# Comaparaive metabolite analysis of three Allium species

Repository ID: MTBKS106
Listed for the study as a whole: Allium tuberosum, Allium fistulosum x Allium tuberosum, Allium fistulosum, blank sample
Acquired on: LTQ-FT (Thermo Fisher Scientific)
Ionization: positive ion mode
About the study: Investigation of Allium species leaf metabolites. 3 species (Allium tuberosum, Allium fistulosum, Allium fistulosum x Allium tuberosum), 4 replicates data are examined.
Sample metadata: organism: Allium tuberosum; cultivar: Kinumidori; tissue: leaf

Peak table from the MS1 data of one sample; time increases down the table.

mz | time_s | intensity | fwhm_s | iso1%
777.300 | 2176 | 2.4e4 | 9 | -
659.364 | 2178 | 7.1e4 | 9 | 40
694.401 | 2178 | 6.5e4 | 9 | 43
386.664 | 2178 | 4.0e4 | 7 | -
540.604 | 2178 | 1.6e4 | 16 | -
315.096 | 2180 | 4.7e4 | 13 | -
541.281 | 2180 | 3.4e4 | 40 | -
464.130 | 2180 | 3.0e4 | 41 | -
1120.730 | 2180 | 1.4e4 | 41 | -
376.042 | 2182 | 4.9e4 | 22 | -
480.157 | 2182 | 3.4e4 | 39 | -
382.029 | 2182 | 2.4e4 | 57 | -
470.356 | 2185 | 1.7e4 | 19 | -
280.248 | 2187 | 2.1e4 | 15 | -
409.031 | 2187 | 2.0e4 | 38 | -
380.037 | 2187 | 1.8e4 | 28 | -
1118.723 | 2189 | 5.7e4 | 61 | 65
541.281 | 2189 | 3.1e4 | 20 | -
628.195 | 2189 | 3.0e4 | 21 | -
389.116 | 2189 | 1.9e4 | 72 | -
357.014 | 2189 | 1.8e4 | 8 | -
595.288 | 2189 | 1.5e4 | 7 | -
559.215 | 2191 | 4.9e4 | 12 | -
962.295 | 2191 | 4.6e4 | 37 | -
342.068 | 2191 | 2.1e4 | 7 | -
555.175 | 2191 | 1.8e4 | 15 | -
325.042 | 2192 | 1.9e4 | 8 | -
933.317 | 2192 | 1.8e4 | 10 | -
316.284 | 2194 | 4.8e4 | 10 | -
759.572 | 2194 | 1.7e4 | 51 | -
253.079 | 2200 | 1.1e5 | 13 | -
1139.650 | 2200 | 3.9e4 | 13 | -
394.037 | 2200 | 3.9e4 | 13 | -
862.362 | 2202 | 7.9e4 | 16 | -
762.210 | 2202 | 5.9e4 | 13 | -
235.178 | 2202 | 3.2e4 | 59 | -
378.029 | 2202 | 2.1e4 | 27 | -
387.180 | 2203 | 9.6e4 | 12 | -
764.207 | 2203 | 6.6e4 | 10 | -
435.063 | 2203 | 4.7e4 | 10 | -
404.206 | 2203 | 4.2e4 | 8 | -
1124.679 | 2203 | 4.2e4 | 18 | -
995.453 | 2205 | 8.2e4 | 13 | 78
294.112 | 2205 | 4.3e4 | 10 | -
532.124 | 2207 | 4.4e4 | 7 | -
315.086 | 2207 | 2.1e4 | 37 | -
280.248 | 2208 | 7.3e4 | 8 | -
1123.676 | 2208 | 5.4e4 | 21 | -
267.236 | 2210 | 5.2e4 | 5 | -
810.375 | 2210 | 4.7e4 | 97 | 37
266.227 | 2210 | 1.7e4 | 11 | -
476.277 | 2212 | 7.9e4 | 8 | -
810.934 | 2212 | 4.4e4 | 24 | -
271.188 | 2212 | 3.3e4 | 19 | -
266.235 | 2212 | 2.3e4 | 16 | -
357.014 | 2213 | 5.3e4 | 11 | -
294.264 | 2213 | 4.3e4 | 21 | -
812.419 | 2213 | 2.6e4 | 34 | -
224.012 | 2215 | 4.8e4 | 6 | -
349.131 | 2215 | 3.9e4 | 16 | -
591.187 | 2215 | 3.7e4 | 9 | -
965.288 | 2215 | 2.1e4 | 14 | -
578.311 | 2216 | 2.8e4 | 9 | -
316.093 | 2218 | 1.1e5 | 30 | -
1092.067 | 2218 | 5.4e4 | 16 | 101
267.236 | 2218 | 4.1e4 | 9 | -
287.162 | 2218 | 1.4e4 | 9 | -
1105.798 | 2219 | 9.6e4 | 19 | 77
1092.318 | 2219 | 5.6e4 | 22 | -
1106.548 | 2219 | 5.3e4 | 11 | -
238.047 | 2219 | 3.2e4 | 6 | -
1101.665 | 2219 | 1.7e4 | 19 | -
677.374 | 2221 | 6.9e4 | 9 | -
1455.755 | 2221 | 5.4e4 | 14 | 136
962.045 | 2221 | 3.9e4 | 24 | -
810.434 | 2222 | 5.8e4 | 279 | -
475.076 | 2222 | 3.0e4 | 10 | -
382.029 | 2222 | 2.7e4 | 75 | -
604.041 | 2222 | 2.5e4 | 10 | -
1105.548 | 2224 | 9.9e4 | 14 | 98
473.080 | 2224 | 9.9e4 | 10 | -
336.968 | 2224 | 6.1e4 | 13 | -
573.005 | 2224 | 4.2e4 | 10 | -
1105.297 | 2224 | 3.6e4 | 16 | -
1495.675 | 2224 | 2.0e4 | 21 | -
389.105 | 2224 | 1.8e4 | 38 | -
845.318 | 2226 | 7.6e4 | 13 | 55
207.525 | 2226 | 5.6e4 | 13 | -
1092.819 | 2226 | 4.2e4 | 18 | -
518.315 | 2226 | 3.6e4 | 8 | -
284.517 | 2226 | 3.4e4 | 6 | -
378.029 | 2226 | 2.3e4 | 63 | -
1105.767 | 2226 | 2.2e4 | 13 | -
238.043 | 2226 | 1.8e4 | 10 | -
962.545 | 2227 | 3.3e4 | 40 | -
1105.513 | 2227 | 1.9e4 | 7 | -
818.915 | 2227 | 1.7e4 | 34 | -
315.089 | 2229 | 2.9e4 | 38 | -
241.074 | 2229 | 2.7e4 | 34 | -
376.042 | 2232 | 4.9e4 | 45 | -
